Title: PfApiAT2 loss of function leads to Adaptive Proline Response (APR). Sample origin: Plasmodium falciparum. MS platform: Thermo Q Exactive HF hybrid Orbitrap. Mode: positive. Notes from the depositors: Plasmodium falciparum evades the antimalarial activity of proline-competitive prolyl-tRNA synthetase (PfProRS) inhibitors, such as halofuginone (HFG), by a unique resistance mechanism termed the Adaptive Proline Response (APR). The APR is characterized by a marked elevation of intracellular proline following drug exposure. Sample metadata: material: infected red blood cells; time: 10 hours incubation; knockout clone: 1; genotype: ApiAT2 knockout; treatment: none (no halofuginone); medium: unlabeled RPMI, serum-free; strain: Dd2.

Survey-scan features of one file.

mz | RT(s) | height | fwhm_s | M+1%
128.131 | 412 | 8.7e6 | 3 | 8
158.027 | 412 | 4.7e6 | 3 | -
124.087 | 412 | 3.8e6 | 10 | -
74.096 | 414 | 1.4e7 | 3 | 0
334.310 | 414 | 8.5e6 | 29 | 24
146.165 | 414 | 6.1e6 | 3 | -
158.027 | 414 | 5.3e6 | 1 | -
130.159 | 415 | 4.7e6 | 15 | -
186.221 | 415 | 4.6e7 | 29 | 13
74.096 | 416 | 1.6e7 | 2 | -
138.127 | 417 | 2.5e7 | 5 | 10
147.076 | 417 | 3.3e6 | 9 | 6
146.165 | 417 | 8.2e6 | 6 | -
182.081 | 417 | 6.7e6 | 4 | 10
158.027 | 419 | 4.4e6 | 1 | -
124.087 | 419 | 3.9e6 | 2 | -
74.096 | 419 | 1.4e7 | 1 | 5
158.027 | 419 | 4.8e6 | 3 | -
74.096 | 421 | 1.6e7 | 3 | 5
158.027 | 423 | 4.4e6 | 2 | -
86.096 | 424 | 7.7e6 | 2 | -
74.096 | 425 | 8.7e6 | 1 | -
86.096 | 425 | 7.1e6 | 2 | -
785.651 | 426 | 5.4e6 | 4 | 51
132.102 | 427 | 4.0e7 | 4 | 6
86.096 | 427 | 1.5e7 | 2 | 6
74.096 | 428 | 1.3e7 | 1 | -
86.096 | 428 | 1.1e7 | 2 | -
74.096 | 428 | 1.7e7 | 1 | 5
187.225 | 429 | 4.5e6 | 6 | -
158.027 | 429 | 4.6e6 | 7 | -
74.096 | 430 | 2.6e7 | 1 | 0
146.165 | 430 | 5.6e6 | 6 | -
74.096 | 430 | 3.2e7 | 1 | 0
187.225 | 431 | 5.0e6 | 5 | -
150.058 | 432 | 3.4e6 | 3 | 5
74.096 | 432 | 3.9e7 | 2 | 0
165.113 | 432 | 4.2e6 | 6 | 9
650.438 | 433 | 3.8e6 | 5 | -
74.096 | 433 | 3.3e7 | 3 | 5
86.096 | 433 | 7.4e6 | 2 | -
731.604 | 434 | 4.0e6 | 4 | 46
165.113 | 434 | 3.4e6 | 2 | -
146.165 | 434 | 3.3e6 | 4 | -
132.102 | 435 | 2.0e7 | 4 | 0
86.096 | 435 | 9.5e6 | 3 | 5
729.589 | 435 | 4.9e6 | 4 | 43
78.173 | 437 | 3.3e6 | 4 | -
74.096 | 438 | 6.7e6 | 1 | -
158.027 | 438 | 4.4e6 | 6 | -
90.977 | 438 | 3.9e6 | 1 | -
703.573 | 439 | 7.9e7 | 4 | 44
74.096 | 439 | 6.4e6 | 3 | -
78.174 | 439 | 3.7e6 | 3 | -
725.555 | 439 | 2.0e7 | 4 | 44
701.557 | 439 | 8.6e6 | 3 | 42
793.542 | 439 | 5.1e6 | 4 | 42
689.557 | 440 | 3.5e6 | 3 | 42
158.027 | 440 | 4.2e6 | 3 | -
247.144 | 441 | 4.3e6 | 3 | 15
711.539 | 441 | 4.2e6 | 2 | 40
723.539 | 441 | 3.7e6 | 4 | 47
269.125 | 442 | 5.7e6 | 3 | 18
697.523 | 442 | 3.6e6 | 3 | 44
236.071 | 443 | 6.4e6 | 7 | 11
294.938 | 443 | 1.1e7 | 7 | -
226.951 | 443 | 2.6e8 | 8 | 3
90.977 | 443 | 9.9e7 | 4 | 1
430.913 | 443 | 4.1e7 | 7 | 7
362.925 | 443 | 3.7e7 | 7 | 6
498.901 | 443 | 2.0e7 | 7 | -
566.888 | 443 | 1.5e7 | 7 | -
634.875 | 443 | 1.2e7 | 7 | 12
702.862 | 443 | 9.8e6 | 7 | 12
770.849 | 444 | 8.3e6 | 7 | 12
158.964 | 445 | 8.7e7 | 8 | 2
90.977 | 446 | 8.9e7 | 4 | -
102.128 | 449 | 3.4e7 | 1 | 7
74.096 | 449 | 8.2e6 | 2 | -
90.977 | 450 | 2.9e7 | 2 | -
74.096 | 450 | 9.9e6 | 1 | -
165.113 | 450 | 3.9e6 | 11 | -
103.131 | 450 | 3.4e6 | 1 | 2
102.128 | 451 | 4.5e7 | 2 | 7
72.081 | 452 | 3.3e6 | 2 | -
102.128 | 452 | 2.4e7 | 2 | 0
72.081 | 452 | 4.0e6 | 2 | -
80.131 | 453 | 3.4e6 | 2 | -
72.081 | 453 | 6.6e6 | 2 | -
162.050 | 453 | 7.5e6 | 4 | 5
170.100 | 453 | 5.9e6 | 2 | 6
118.086 | 454 | 8.3e6 | 4 | 5
247.128 | 454 | 3.4e6 | 4 | 10
126.137 | 454 | 1.1e7 | 4 | 6
80.131 | 454 | 5.3e6 | 2 | 4
74.096 | 455 | 1.3e7 | 2 | -
72.081 | 455 | 4.5e6 | 2 | -
158.027 | 455 | 5.6e6 | 10 | -
164.930 | 457 | 5.8e6 | 5 | -
334.310 | 458 | 6.9e6 | 35 | -
142.948 | 458 | 7.5e6 | 5 | -
130.159 | 458 | 4.5e6 | 12 | 10
74.096 | 458 | 1.4e7 | 1 | 5
74.096 | 459 | 1.5e7 | 4 | 0
104.071 | 459 | 7.6e6 | 1 | -
104.071 | 460 | 1.1e7 | 2 | 5
158.027 | 460 | 5.1e6 | 8 | -
87.044 | 460 | 4.0e6 | 2 | 5
86.060 | 460 | 3.3e6 | 3 | 5
196.878 | 461 | 4.0e6 | 2 | -
174.896 | 462 | 4.7e6 | 8 | -
212.852 | 462 | 9.7e6 | 7 | -
274.873 | 462 | 8.0e6 | 8 | 3
122.925 | 463 | 8.4e7 | 5 | -
206.886 | 463 | 3.7e7 | 4 | 2
290.847 | 463 | 3.5e7 | 4 | 3
124.923 | 463 | 1.3e7 | 5 | 1
458.769 | 463 | 5.4e6 | 4 | 6
542.731 | 463 | 5.0e6 | 4 | 6
261.928 | 464 | 6.4e6 | 3 | 6
345.889 | 464 | 4.0e6 | 3 | -
223.972 | 465 | 8.6e6 | 3 | 5
148.060 | 465 | 1.1e7 | 4 | 5
130.050 | 465 | 3.7e6 | 4 | 5
215.139 | 468 | 7.3e6 | 3 | 10
158.027 | 469 | 5.4e6 | 10 | -
74.096 | 471 | 1.0e7 | 1 | -
74.096 | 471 | 1.1e7 | 1 | -
255.097 | 472 | 4.4e6 | 4 | 12
123.056 | 472 | 3.7e6 | 4 | 6
175.108 | 473 | 4.1e6 | 3 | 7
74.096 | 473 | 1.2e7 | 3 | 4
187.225 | 475 | 7.1e6 | 17 | -
130.159 | 475 | 4.6e6 | 13 | -
74.096 | 475 | 1.3e7 | 4 | -
348.070 | 476 | 8.2e6 | 7 | 10
74.096 | 478 | 1.1e7 | 1 | -
315.017 | 479 | 1.0e7 | 3 | 9
308.090 | 479 | 8.8e6 | 4 | 10
299.043 | 480 | 9.4e6 | 3 | 8
74.096 | 480 | 9.0e6 | 1 | -
283.069 | 481 | 4.9e6 | 3 | 8
298.154 | 481 | 7.4e6 | 2 | 8
74.096 | 481 | 6.4e6 | 2 | -
277.061 | 481 | 1.4e8 | 7 | 8
132.065 | 482 | 7.8e6 | 4 | 6
240.109 | 483 | 7.6e7 | 5 | -
517.156 | 483 | 4.6e6 | 5 | -
242.104 | 483 | 3.2e6 | 5 | -
130.086 | 483 | 7.6e6 | 2 | -
477.204 | 484 | 1.2e8 | 3 | 19
239.106 | 484 | 9.0e8 | 5 | -
241.101 | 484 | 3.8e7 | 5 | -
499.186 | 484 | 3.6e7 | 5 | 19
515.160 | 484 | 3.1e7 | 4 | 18
737.284 | 484 | 1.4e7 | 3 | 30
241.109 | 484 | 5.7e6 | 5 | -
753.257 | 484 | 3.8e6 | 3 | 29
158.027 | 486 | 6.3e6 | 10 | -
130.086 | 486 | 1.0e8 | 1 | -
261.087 | 486 | 8.0e7 | 7 | 7
368.184 | 486 | 1.6e7 | 2 | 15
298.154 | 486 | 9.3e6 | 2 | 9
133.061 | 486 | 6.9e6 | 5 | 4
521.168 | 486 | 3.3e6 | 2 | 15
74.096 | 486 | 6.0e6 | 3 | -
299.043 | 487 | 7.7e6 | 2 | 8
130.086 | 487 | 1.4e8 | 2 | 7
74.096 | 487 | 7.4e6 | 2 | -
315.017 | 487 | 4.0e6 | 2 | 10
84.081 | 487 | 4.4e6 | 3 | 5
116.071 | 488 | 4.2e6 | 1 | -
174.050 | 488 | 3.2e6 | 2 | 7
253.079 | 489 | 3.7e6 | 4 | 10
231.097 | 489 | 3.4e7 | 3 | 10
131.090 | 489 | 4.6e6 | 1 | -
283.068 | 490 | 7.1e6 | 3 | 12
245.113 | 490 | 7.8e7 | 3 | 11
74.096 | 490 | 8.0e6 | 2 | -
267.095 | 491 | 9.0e6 | 3 | 10
117.074 | 491 | 4.4e6 | 1 | -
147.076 | 491 | 4.0e7 | 4 | 0
130.050 | 491 | 3.2e7 | 4 | 6
169.058 | 491 | 1.3e7 | 4 | 6
185.032 | 491 | 1.3e7 | 5 | 5
74.096 | 491 | 8.2e6 | 4 | -
70.065 | 491 | 1.1e7 | 1 | 4
116.071 | 494 | 5.3e8 | 2 | -
138.052 | 494 | 5.9e6 | 1 | -
160.034 | 495 | 2.1e7 | 3 | 5
297.079 | 495 | 4.5e6 | 3 | 10
116.071 | 495 | 6.8e8 | 3 | 0
70.065 | 495 | 6.5e7 | 3 | 4
117.074 | 495 | 3.8e7 | 5 | 2
138.052 | 495 | 9.0e6 | 3 | 7
176.008 | 495 | 5.7e6 | 4 | 7
70.065 | 497 | 4.8e7 | 2 | -
117.074 | 498 | 1.1e7 | 1 | -
74.096 | 498 | 9.8e6 | 5 | -
203.139 | 498 | 6.8e6 | 4 | 10
